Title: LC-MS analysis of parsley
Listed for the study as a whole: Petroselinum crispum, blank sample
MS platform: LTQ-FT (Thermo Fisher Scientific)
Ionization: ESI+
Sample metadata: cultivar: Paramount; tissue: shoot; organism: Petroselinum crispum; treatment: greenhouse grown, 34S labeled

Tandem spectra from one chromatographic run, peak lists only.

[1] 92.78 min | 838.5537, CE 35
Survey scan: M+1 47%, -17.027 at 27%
250.192 (44)
253.851 (46)
273.804 (46)
273.828 (53)
306.840 (43)
315.723 (126)
320.986 (43)
337.273 (132)
442.000 (60)
442.024 (50)
502.283 (117)
539.294 (111)
541.285 (735)
565.285 (285)
574.980 (43)
575.504 (999)
576.508 (103)
643.067 (45)
683.752 (44)
685.543 (45)
711.221 (66)
803.531 (91)

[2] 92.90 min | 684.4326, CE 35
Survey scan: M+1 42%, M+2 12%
187.018 (466)
295.843 (542)
317.222 (449)
334.858 (651)
335.401 (489)
377.652 (483)
377.809 (687)
381.017 (678)
392.021 (572)
441.863 (581)
441.980 (999)
442.060 (439)
460.665 (616)
502.269 (996)
527.662 (596)
527.807 (513)
552.393 (489)
552.522 (840)
559.556 (524)
657.666 (485)
657.791 (522)
678.318 (524)

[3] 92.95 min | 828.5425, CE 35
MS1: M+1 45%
268.906 (183)
284.965 (195)
386.707 (185)
405.846 (169)
427.103 (181)
442.014 (547)
480.420 (162)
502.288 (311)
520.338 (191)
526.137 (185)
552.178 (196)
552.569 (172)
566.305 (160)
581.455 (197)
595.641 (274)
602.027 (205)
689.030 (291)
734.306 (172)
737.069 (164)
749.588 (164)
789.308 (354)
796.518 (999)

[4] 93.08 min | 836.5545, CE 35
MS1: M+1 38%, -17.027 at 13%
234.835 (77)
275.213 (73)
275.290 (92)
297.039 (76)
300.059 (70)
315.719 (129)
324.170 (80)
381.122 (77)
394.996 (68)
438.107 (89)
502.282 (256)
526.096 (67)
539.291 (685)
552.272 (75)
563.291 (238)
575.505 (999)
581.618 (101)
603.068 (86)
613.867 (148)
633.966 (88)
702.048 (128)
736.046 (69)

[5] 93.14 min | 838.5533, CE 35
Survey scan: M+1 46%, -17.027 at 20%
240.194 (511)
241.747 (560)
241.850 (588)
295.994 (619)
296.060 (485)
296.085 (637)
365.667 (517)
425.024 (818)
429.253 (558)
452.962 (619)
478.015 (501)
478.188 (549)
526.134 (503)
576.726 (620)
583.957 (686)
603.999 (726)
613.477 (519)
657.264 (640)
757.894 (817)
758.377 (529)
789.300 (999)
830.612 (502)

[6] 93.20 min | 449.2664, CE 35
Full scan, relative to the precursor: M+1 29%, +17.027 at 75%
177.118 (35)
177.139 (49)
190.827 (56)
220.745 (37)
235.117 (74)
246.880 (46)
256.991 (45)
263.106 (85)
266.864 (44)
295.936 (43)
302.902 (40)
305.949 (39)
315.727 (85)
334.760 (41)
334.854 (45)
334.904 (46)
337.144 (43)
337.274 (999)
337.343 (41)
391.275 (73)
441.929 (35)
442.016 (163)

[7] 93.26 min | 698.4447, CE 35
224.208 (68)
298.272 (73)
310.033 (73)
310.055 (67)
334.898 (91)
417.264 (71)
442.282 (66)
442.339 (78)
461.901 (87)
480.575 (86)
502.289 (234)
526.055 (74)
543.200 (67)
594.621 (68)
598.371 (66)
598.599 (67)
599.370 (76)
599.506 (999)
600.506 (348)
613.503 (83)
666.151 (88)
689.748 (93)

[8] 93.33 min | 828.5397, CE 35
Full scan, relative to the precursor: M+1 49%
239.979 (170)
251.138 (187)
334.871 (275)
381.038 (515)
409.288 (199)
526.179 (418)
551.401 (209)
551.597 (218)
552.117 (186)
552.539 (418)
629.110 (199)
664.947 (192)
675.244 (209)
684.004 (177)
684.312 (169)
698.421 (171)
709.958 (172)
736.628 (262)
753.337 (220)
789.287 (219)
796.514 (999)
797.513 (511)

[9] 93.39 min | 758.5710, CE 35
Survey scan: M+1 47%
212.937 (370)
215.037 (427)
241.948 (390)
247.229 (404)
248.194 (357)
271.298 (328)
363.137 (380)
408.208 (355)
423.664 (374)
423.799 (440)
469.718 (462)
469.766 (434)
480.151 (456)
502.294 (999)
546.994 (379)
547.354 (514)
547.464 (417)
604.692 (595)
613.799 (493)
614.096 (336)
614.175 (348)
677.550 (432)

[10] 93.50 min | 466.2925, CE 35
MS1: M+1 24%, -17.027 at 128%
118.000 (564)
144.902 (708)
144.923 (535)
211.892 (532)
211.914 (535)
217.982 (578)
218.004 (780)
218.021 (681)
218.027 (690)
236.742 (696)
253.290 (993)
287.020 (753)
322.743 (906)
322.810 (814)
334.764 (640)
338.211 (810)
382.351 (784)
399.383 (617)
405.191 (999)
427.282 (678)
433.886 (917)

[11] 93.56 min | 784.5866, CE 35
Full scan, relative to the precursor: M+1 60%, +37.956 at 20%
242.823 (509)
244.769 (671)
244.888 (545)
257.773 (535)
268.210 (517)
282.950 (867)
324.945 (475)
334.808 (531)
409.301 (519)
417.207 (545)
463.982 (557)
464.147 (496)
464.214 (532)
484.696 (510)
526.097 (492)
532.026 (792)
581.639 (999)
614.275 (501)
627.847 (548)
628.031 (779)
675.636 (778)
747.958 (579)

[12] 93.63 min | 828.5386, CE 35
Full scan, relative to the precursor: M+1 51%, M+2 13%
244.066 (68)
260.887 (68)
346.188 (76)
346.299 (75)
381.061 (81)
444.984 (71)
468.520 (79)
502.280 (194)
543.355 (78)
548.300 (160)
602.364 (72)
613.935 (111)
667.207 (110)
675.393 (67)
787.388 (116)
789.140 (77)
789.301 (150)
789.633 (75)
796.139 (77)
796.513 (999)
809.988 (120)
815.582 (67)

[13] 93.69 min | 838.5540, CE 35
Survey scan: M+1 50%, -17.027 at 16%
241.063 (38)
274.730 (39)
425.008 (53)
425.740 (38)
441.476 (57)
490.846 (63)
539.122 (53)
539.290 (81)
540.299 (98)
541.285 (675)
541.563 (44)
541.682 (37)
565.286 (288)
575.175 (39)
575.504 (999)
576.511 (132)
650.095 (40)
676.578 (43)
676.970 (45)
679.031 (37)
789.291 (104)
803.517 (79)

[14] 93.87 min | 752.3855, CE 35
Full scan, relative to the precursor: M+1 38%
227.765 (133)
235.122 (129)
254.992 (133)
267.766 (157)
267.981 (152)
271.190 (143)
279.176 (155)
342.137 (158)
475.172 (133)
502.305 (344)
518.272 (130)
526.551 (215)
561.774 (129)
581.719 (161)
590.334 (999)
621.410 (227)
649.789 (164)
665.619 (134)
689.716 (128)
690.250 (147)
703.589 (133)
736.605 (168)

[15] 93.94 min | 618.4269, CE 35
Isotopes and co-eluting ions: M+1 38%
163.878 (542)
210.114 (476)
210.172 (575)
256.953 (666)
256.985 (506)
267.263 (531)
276.258 (967)
367.873 (999)
376.955 (440)
377.009 (506)
381.103 (570)
397.125 (526)
397.150 (443)
397.384 (534)
404.079 (541)
432.158 (548)
432.230 (460)
438.114 (751)
439.800 (497)
445.350 (558)
494.952 (660)
525.431 (488)

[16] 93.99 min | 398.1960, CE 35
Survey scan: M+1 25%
111.915 (248)
112.894 (214)
112.898 (217)
121.956 (509)
139.881 (284)
139.988 (248)
160.833 (326)
177.155 (303)
227.212 (215)
230.219 (249)
230.273 (266)
247.060 (999)
299.355 (231)
308.184 (204)
308.204 (347)
387.053 (217)
387.088 (226)

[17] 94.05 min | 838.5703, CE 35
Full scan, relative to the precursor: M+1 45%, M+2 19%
252.092 (39)
337.274 (93)
404.123 (44)
480.801 (32)
502.280 (112)
526.087 (36)
539.296 (95)
541.285 (770)
565.021 (34)
565.173 (32)
565.286 (264)
575.504 (999)
576.505 (98)
577.218 (33)
577.514 (111)
650.180 (34)
671.496 (48)
685.656 (31)
685.767 (43)
724.132 (30)
735.864 (35)
789.295 (68)

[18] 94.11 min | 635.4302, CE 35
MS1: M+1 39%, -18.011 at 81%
164.001 (477)
182.202 (544)
234.760 (483)
241.052 (441)
241.068 (458)
294.738 (847)
355.948 (519)
370.745 (632)
409.268 (999)
442.035 (553)
481.011 (463)
502.287 (812)
567.516 (465)
567.664 (526)
567.778 (648)
598.840 (414)
598.954 (509)
599.218 (518)
617.425 (832)
619.019 (679)
619.328 (450)
619.592 (497)

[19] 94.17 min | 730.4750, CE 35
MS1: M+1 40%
221.005 (127)
239.922 (129)
247.798 (148)
315.724 (285)
350.328 (156)
376.274 (167)
381.867 (140)
501.359 (461)
502.290 (232)
528.681 (142)
533.385 (999)
534.011 (150)
585.180 (124)
599.593 (149)
600.357 (126)
600.506 (162)
613.683 (176)
640.756 (123)
677.428 (530)
690.420 (145)
696.383 (138)
719.078 (156)

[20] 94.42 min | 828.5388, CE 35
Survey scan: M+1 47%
232.236 (127)
280.764 (177)
280.845 (138)
347.003 (151)
475.683 (180)
494.729 (154)
494.883 (125)
516.274 (155)
542.149 (126)
542.227 (132)
580.573 (195)
580.651 (132)
581.378 (168)
613.703 (230)
650.128 (130)
690.597 (127)
709.162 (184)
789.299 (395)
796.515 (999)
797.018 (137)
797.189 (133)
797.519 (474)

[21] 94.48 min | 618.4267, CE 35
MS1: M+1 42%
220.069 (388)
220.830 (318)
220.841 (354)
327.756 (522)
334.859 (430)
369.165 (353)
395.304 (308)
395.385 (488)
402.205 (308)
409.249 (325)
409.279 (337)
438.207 (488)
442.074 (314)
461.764 (318)
467.932 (319)
468.012 (421)
502.136 (314)
502.278 (999)
552.325 (355)
552.441 (328)
556.377 (409)
581.216 (377)

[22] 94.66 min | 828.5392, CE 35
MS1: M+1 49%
220.949 (88)
231.292 (83)
252.260 (82)
261.899 (80)
286.238 (86)
286.295 (76)
297.328 (94)
494.149 (67)
494.248 (96)
494.691 (81)
525.930 (89)
526.272 (75)
560.762 (89)
579.743 (89)
586.674 (115)
587.578 (72)
613.024 (90)
613.440 (118)
613.516 (80)
642.666 (68)
649.606 (83)
796.515 (999)

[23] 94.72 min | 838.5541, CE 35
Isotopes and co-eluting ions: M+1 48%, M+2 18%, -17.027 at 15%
226.903 (75)
315.724 (78)
334.829 (49)
334.874 (69)
337.275 (110)
381.077 (68)
502.314 (83)
539.297 (121)
541.206 (45)
541.285 (692)
565.284 (255)
575.504 (999)
575.613 (60)
575.762 (45)
576.508 (115)
613.680 (48)
614.242 (50)
637.824 (61)
650.052 (140)
683.763 (70)
711.865 (49)
789.298 (146)

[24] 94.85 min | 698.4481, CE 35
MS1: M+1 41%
409.264 (26)
484.351 (62)
501.358 (240)
502.362 (999)
628.393 (34)
645.404 (66)
646.405 (522)
664.415 (114)

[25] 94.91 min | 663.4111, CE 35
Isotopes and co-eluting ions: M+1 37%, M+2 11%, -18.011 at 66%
266.229 (552)
279.340 (999)
308.191 (485)
356.410 (464)
396.822 (577)
401.067 (564)
480.156 (579)
509.007 (542)
509.167 (613)
510.327 (658)
510.455 (720)
510.561 (640)
528.450 (488)
529.197 (650)
537.502 (600)
541.864 (569)
552.821 (480)
552.955 (755)
553.048 (524)
581.217 (513)
581.655 (485)
631.859 (470)

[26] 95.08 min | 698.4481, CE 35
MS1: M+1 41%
192.019 (703)
244.160 (559)
334.781 (648)
334.843 (825)
365.260 (643)
365.352 (808)
380.730 (602)
380.812 (708)
412.816 (565)
412.881 (878)
486.548 (999)
488.144 (618)
488.687 (758)
526.218 (728)
565.382 (594)
566.594 (791)
566.654 (764)
566.747 (838)
581.502 (695)
650.552 (579)
656.889 (839)
657.097 (690)

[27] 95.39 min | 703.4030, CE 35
453.210 (160)
491.262 (999)

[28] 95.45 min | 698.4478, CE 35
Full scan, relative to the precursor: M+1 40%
202.973 (400)
203.007 (308)
214.137 (372)
244.185 (386)
330.201 (340)
331.175 (585)
367.229 (525)
450.188 (438)
451.467 (371)
502.285 (999)
516.243 (338)
516.290 (476)
525.559 (426)
537.134 (353)
547.604 (385)
547.803 (390)
552.217 (303)
553.905 (480)
613.623 (321)
639.007 (324)
639.165 (516)
690.282 (317)

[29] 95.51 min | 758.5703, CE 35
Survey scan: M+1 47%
208.067 (214)
210.138 (223)
236.761 (238)
246.926 (242)
301.286 (236)
334.866 (421)
349.412 (241)
365.313 (229)
415.484 (219)
422.226 (307)
433.172 (222)
439.149 (315)
480.429 (554)
526.190 (999)
536.019 (347)
550.122 (287)
571.163 (235)
571.383 (231)
581.483 (276)
652.136 (217)
690.596 (282)
736.341 (245)

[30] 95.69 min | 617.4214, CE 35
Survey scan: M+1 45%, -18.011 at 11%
183.885 (115)
187.196 (121)
187.239 (154)
213.035 (154)
217.016 (173)
231.048 (169)
267.897 (128)
280.260 (185)
357.772 (140)
390.390 (128)
418.316 (117)
418.432 (168)
429.992 (122)
431.296 (462)
470.163 (136)
470.364 (157)
502.263 (282)
516.336 (114)
525.313 (134)
526.396 (174)
599.159 (121)
599.412 (999)

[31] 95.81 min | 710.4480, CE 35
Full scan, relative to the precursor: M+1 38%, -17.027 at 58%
212.057 (228)
222.814 (219)
302.255 (200)
334.898 (289)
395.926 (251)
395.991 (198)
396.054 (204)
426.862 (277)
441.849 (225)
480.168 (256)
480.548 (200)
480.664 (213)
502.276 (999)
519.917 (283)
552.402 (229)
552.797 (212)
581.754 (242)
613.546 (278)
649.496 (217)
673.964 (246)
690.268 (217)
690.749 (291)

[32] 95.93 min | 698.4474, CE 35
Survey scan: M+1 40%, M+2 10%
193.237 (541)
236.300 (620)
290.803 (999)
296.103 (459)
310.106 (448)
310.147 (507)
330.232 (473)
330.272 (410)
330.300 (620)
364.767 (383)
390.919 (488)
391.011 (394)
392.935 (473)
393.047 (624)
480.455 (942)
513.832 (671)
530.576 (440)
530.833 (544)
530.914 (564)
616.527 (568)

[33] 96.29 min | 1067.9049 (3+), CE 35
321.446 (380)
381.031 (421)
460.433 (658)
479.012 (400)
480.469 (452)
502.162 (444)
502.277 (605)
552.204 (445)
588.570 (356)
601.505 (625)
850.022 (712)
940.529 (346)
1004.531 (891)
1364.009 (441)
1434.948 (635)
1578.358 (505)
1724.670 (411)
1828.166 (348)
1841.577 (876)
1988.499 (999)
1991.188 (347)
1992.119 (472)

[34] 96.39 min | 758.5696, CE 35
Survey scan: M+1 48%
248.254 (478)
253.097 (651)
253.864 (525)
267.161 (575)
282.984 (550)
286.111 (513)
322.212 (576)
347.172 (497)
368.214 (465)
393.841 (574)
455.145 (707)
460.421 (999)
480.284 (571)
480.399 (476)
554.188 (556)
607.277 (511)
609.008 (562)
614.100 (629)
619.000 (571)
619.121 (631)
619.248 (571)
756.960 (567)

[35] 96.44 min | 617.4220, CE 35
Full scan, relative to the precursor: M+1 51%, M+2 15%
162.008 (139)
162.016 (126)
166.972 (115)
172.045 (130)
228.014 (158)
231.878 (131)
325.010 (308)
350.077 (113)
350.162 (112)
402.236 (121)
402.273 (127)
409.155 (131)
409.247 (165)
428.190 (132)
428.221 (137)
431.294 (339)
441.933 (119)
599.411 (999)
611.777 (135)
612.090 (145)
613.685 (219)
613.889 (344)

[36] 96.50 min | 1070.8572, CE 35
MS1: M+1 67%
419.275 (123)
422.240 (21)
454.175 (24)
496.359 (999)
496.596 (30)
502.286 (49)
569.280 (24)
772.285 (29)
849.248 (26)
850.006 (77)
1004.554 (26)

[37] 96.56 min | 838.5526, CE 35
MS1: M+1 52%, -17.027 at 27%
240.939 (127)
262.051 (416)
313.274 (556)
345.754 (110)
409.501 (110)
502.304 (285)
541.035 (108)
541.286 (609)
552.719 (111)
565.284 (265)
574.919 (116)
575.505 (999)
576.114 (109)
576.506 (336)
593.131 (129)
608.279 (134)
614.737 (114)
649.941 (117)
692.945 (110)
698.987 (136)
753.683 (137)
789.323 (285)

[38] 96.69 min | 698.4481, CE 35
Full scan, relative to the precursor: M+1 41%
185.168 (59)
237.738 (57)
346.663 (68)
355.172 (56)
380.983 (62)
405.496 (86)
412.067 (79)
480.353 (77)
501.359 (999)
532.234 (62)
552.230 (72)
599.507 (431)
600.243 (60)
600.513 (214)
645.404 (312)
649.733 (67)

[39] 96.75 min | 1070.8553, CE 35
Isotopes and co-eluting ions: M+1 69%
419.275 (111)
496.359 (999)
497.364 (76)
649.589 (22)

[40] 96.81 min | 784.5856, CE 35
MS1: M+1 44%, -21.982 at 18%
230.183 (704)
230.212 (878)
262.931 (594)
273.859 (656)
315.703 (674)
315.852 (636)
366.281 (716)
366.360 (597)
374.076 (584)
374.142 (603)
390.398 (604)
471.870 (999)
483.421 (598)
483.492 (650)
483.582 (614)
483.693 (666)
544.186 (856)
613.987 (686)
614.109 (663)
626.175 (663)
657.349 (568)
723.288 (574)

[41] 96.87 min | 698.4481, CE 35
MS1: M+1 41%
213.787 (762)
280.230 (449)
305.254 (632)
361.800 (530)
374.394 (837)
394.670 (941)
423.327 (494)
427.140 (476)
474.327 (519)
480.873 (464)
495.099 (559)
545.834 (999)
564.628 (452)
564.848 (960)
565.096 (653)
581.537 (590)
587.957 (469)
588.355 (670)
588.695 (593)
650.254 (461)

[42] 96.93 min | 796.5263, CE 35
502.298 (49)
613.461 (223)
737.454 (999)
789.316 (52)

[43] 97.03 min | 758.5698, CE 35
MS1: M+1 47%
220.746 (84)
225.878 (62)
298.701 (60)
455.103 (104)
460.434 (98)
478.328 (527)
479.330 (135)
495.874 (65)
496.338 (999)
497.342 (342)
502.328 (789)
503.333 (268)
519.294 (225)
520.339 (171)
520.528 (73)
533.201 (58)
575.500 (346)
576.505 (121)
613.989 (62)
650.194 (56)
727.776 (66)
731.679 (56)

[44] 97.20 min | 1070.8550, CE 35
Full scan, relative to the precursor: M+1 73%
413.774 (46)
419.277 (97)
434.260 (39)
434.418 (40)
479.803 (39)
479.982 (38)
484.932 (35)
496.359 (999)
496.433 (37)
497.363 (847)
502.302 (99)
565.837 (42)
609.200 (38)
780.467 (38)
780.786 (38)
781.645 (39)
781.804 (42)
842.442 (56)
850.037 (191)
896.096 (42)
896.500 (43)
1004.573 (94)

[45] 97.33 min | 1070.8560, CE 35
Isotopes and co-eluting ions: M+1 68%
341.788 (29)
349.240 (31)
396.803 (25)
419.274 (105)
419.348 (31)
425.000 (58)
441.988 (26)
480.414 (26)
495.967 (27)
496.046 (37)
496.087 (36)
496.359 (999)
502.271 (89)
538.675 (25)
538.755 (25)
538.930 (37)
581.341 (37)
649.754 (29)
698.375 (34)
849.997 (86)
879.320 (33)
879.579 (26)

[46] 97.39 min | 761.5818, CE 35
223.744 (854)
229.962 (542)
244.027 (521)
298.671 (560)
302.681 (537)
312.222 (645)
337.853 (541)
339.288 (534)
389.388 (642)
395.046 (608)
409.263 (738)
415.939 (624)
481.008 (701)
481.943 (537)
502.310 (999)
552.234 (537)
552.673 (563)
584.500 (911)
649.768 (534)
650.000 (625)
672.398 (794)
709.480 (753)

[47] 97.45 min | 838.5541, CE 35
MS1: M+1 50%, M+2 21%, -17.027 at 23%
220.750 (254)
254.849 (152)
262.051 (779)
313.274 (469)
376.896 (187)
398.479 (155)
425.181 (172)
428.720 (224)
458.721 (240)
487.467 (172)
502.290 (318)
525.944 (163)
540.294 (422)
541.289 (572)
575.502 (999)
576.504 (568)
585.671 (140)
644.896 (141)
645.198 (157)
661.562 (167)
736.071 (153)
790.839 (154)

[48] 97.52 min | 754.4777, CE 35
227.899 (297)
228.874 (297)
258.078 (264)
261.226 (291)
266.761 (272)
315.739 (300)
334.873 (421)
409.282 (368)
420.396 (263)
441.998 (407)
473.182 (410)
480.431 (546)
499.817 (300)
525.959 (263)
526.227 (999)
544.354 (297)
544.507 (277)
546.596 (319)
613.873 (675)
660.548 (339)
690.598 (604)
696.199 (301)

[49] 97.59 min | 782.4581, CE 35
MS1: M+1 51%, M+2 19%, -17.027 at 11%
235.100 (128)
235.112 (40)
260.837 (40)
262.181 (57)
279.126 (148)
391.479 (54)
398.407 (37)
424.207 (60)
502.290 (90)
543.285 (128)
543.796 (78)
585.332 (999)
597.488 (65)
598.491 (513)
599.491 (145)
649.753 (52)
676.206 (67)
699.447 (76)
721.472 (60)
721.608 (36)
722.485 (450)
723.499 (114)

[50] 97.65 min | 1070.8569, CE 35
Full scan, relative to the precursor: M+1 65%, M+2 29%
419.276 (134)
420.276 (57)
496.359 (999)
497.362 (545)
545.485 (22)
970.604 (30)

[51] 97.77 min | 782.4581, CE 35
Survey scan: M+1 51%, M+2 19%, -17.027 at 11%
223.215 (146)
259.840 (197)
288.721 (135)
291.150 (212)
304.760 (152)
334.878 (164)
384.454 (151)
392.081 (133)
410.906 (148)
442.037 (287)
457.788 (132)
482.964 (119)
483.082 (119)
497.393 (178)
502.291 (231)
502.415 (141)
526.192 (488)
585.333 (779)
586.334 (999)
663.746 (248)
667.656 (115)
736.740 (147)

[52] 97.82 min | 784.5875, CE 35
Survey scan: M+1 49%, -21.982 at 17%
315.661 (134)
502.284 (387)
552.683 (148)
581.457 (172)
581.600 (557)
585.040 (145)
585.333 (459)
586.334 (999)
613.932 (249)
621.770 (166)
622.025 (210)
640.316 (178)
649.908 (178)
649.966 (358)
656.327 (157)
677.285 (147)
678.203 (142)
690.617 (280)
753.176 (146)
753.302 (134)
769.139 (179)
769.741 (230)

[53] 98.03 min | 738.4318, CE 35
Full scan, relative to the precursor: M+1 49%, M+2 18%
235.100 (164)
265.112 (24)
279.126 (86)
323.154 (30)
367.178 (53)
499.258 (99)
502.298 (35)
541.305 (999)
703.397 (54)

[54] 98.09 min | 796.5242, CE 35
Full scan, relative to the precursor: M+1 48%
502.282 (34)
613.461 (207)
737.454 (999)
789.301 (25)

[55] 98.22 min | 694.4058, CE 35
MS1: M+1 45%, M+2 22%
219.794 (41)
273.864 (25)
285.008 (29)
302.053 (24)
302.119 (24)
315.963 (24)
413.821 (42)
429.221 (31)
429.442 (34)
497.278 (999)
497.486 (25)
497.562 (22)
502.298 (80)
552.416 (25)
554.341 (30)
554.475 (26)
581.517 (22)
581.730 (29)
613.512 (21)
617.978 (43)
676.197 (25)
690.409 (25)

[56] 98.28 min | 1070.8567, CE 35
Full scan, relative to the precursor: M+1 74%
295.706 (52)
295.732 (47)
295.834 (51)
300.808 (48)
387.077 (66)
394.691 (59)
409.042 (46)
409.301 (59)
496.300 (72)
496.360 (999)
559.052 (72)
711.251 (46)
711.473 (91)
850.055 (141)
850.434 (55)
986.690 (73)
986.992 (61)
1014.138 (46)
1014.594 (59)
1015.452 (59)

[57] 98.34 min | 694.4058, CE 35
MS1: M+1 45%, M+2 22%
221.085 (59)
235.100 (324)
265.111 (33)
279.126 (143)
309.137 (62)
323.153 (94)
367.179 (45)
455.232 (99)
456.235 (27)
497.278 (999)
498.281 (322)
499.282 (67)
659.371 (24)

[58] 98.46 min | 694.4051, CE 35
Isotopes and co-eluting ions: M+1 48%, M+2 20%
235.100 (612)
306.353 (143)
324.743 (118)
330.660 (132)
356.262 (149)
394.662 (219)
470.070 (160)
470.215 (148)
480.313 (134)
497.278 (999)
498.281 (698)
499.282 (875)
519.222 (214)
519.631 (143)
519.702 (184)
526.157 (161)
580.188 (135)
594.063 (190)
624.506 (143)
624.603 (132)
649.412 (134)
683.275 (131)

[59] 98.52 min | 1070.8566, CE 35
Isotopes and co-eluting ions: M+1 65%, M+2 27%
300.372 (21)
332.743 (22)
334.856 (37)
378.981 (20)
419.276 (134)
420.276 (53)
496.359 (999)
497.362 (560)
581.567 (32)
581.995 (26)
850.016 (39)
873.746 (20)

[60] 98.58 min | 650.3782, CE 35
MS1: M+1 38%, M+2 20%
187.025 (174)
198.976 (231)
257.266 (185)
334.888 (203)
421.029 (175)
441.496 (215)
442.060 (218)
453.145 (224)
453.251 (999)
459.982 (187)
538.597 (182)
539.138 (204)
540.801 (194)
550.488 (211)
556.357 (249)
562.294 (230)
562.512 (244)
568.504 (229)
617.677 (187)
617.768 (326)
622.149 (198)
622.237 (206)

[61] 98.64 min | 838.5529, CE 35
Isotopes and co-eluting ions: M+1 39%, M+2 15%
246.983 (154)
262.051 (817)
263.057 (215)
280.819 (146)
305.093 (242)
313.274 (506)
393.751 (145)
431.859 (167)
432.059 (151)
438.315 (141)
502.300 (314)
540.297 (333)
541.284 (699)
552.599 (169)
565.268 (277)
575.504 (999)
576.509 (395)
623.300 (207)
650.136 (156)
676.857 (175)
736.878 (175)
829.700 (139)

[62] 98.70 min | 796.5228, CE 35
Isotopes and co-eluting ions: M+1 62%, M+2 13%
230.232 (25)
298.678 (38)
315.729 (25)
342.993 (25)
421.706 (22)
439.949 (22)
460.459 (39)
491.879 (37)
502.316 (59)
507.539 (21)
608.166 (23)
613.459 (183)
614.672 (23)
667.466 (27)
737.454 (999)
738.457 (624)
743.062 (22)
743.181 (22)
745.750 (27)
789.341 (38)
789.472 (21)

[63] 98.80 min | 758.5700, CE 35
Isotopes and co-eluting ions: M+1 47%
221.027 (41)
228.155 (44)
409.375 (49)
422.443 (50)
478.328 (474)
478.678 (43)
479.329 (148)
495.696 (41)
496.339 (999)
497.344 (302)
502.328 (840)
503.116 (52)
503.331 (242)
520.339 (136)
521.343 (84)
531.618 (44)
548.178 (60)
575.501 (337)
576.506 (120)
705.038 (57)
705.401 (50)
719.618 (41)
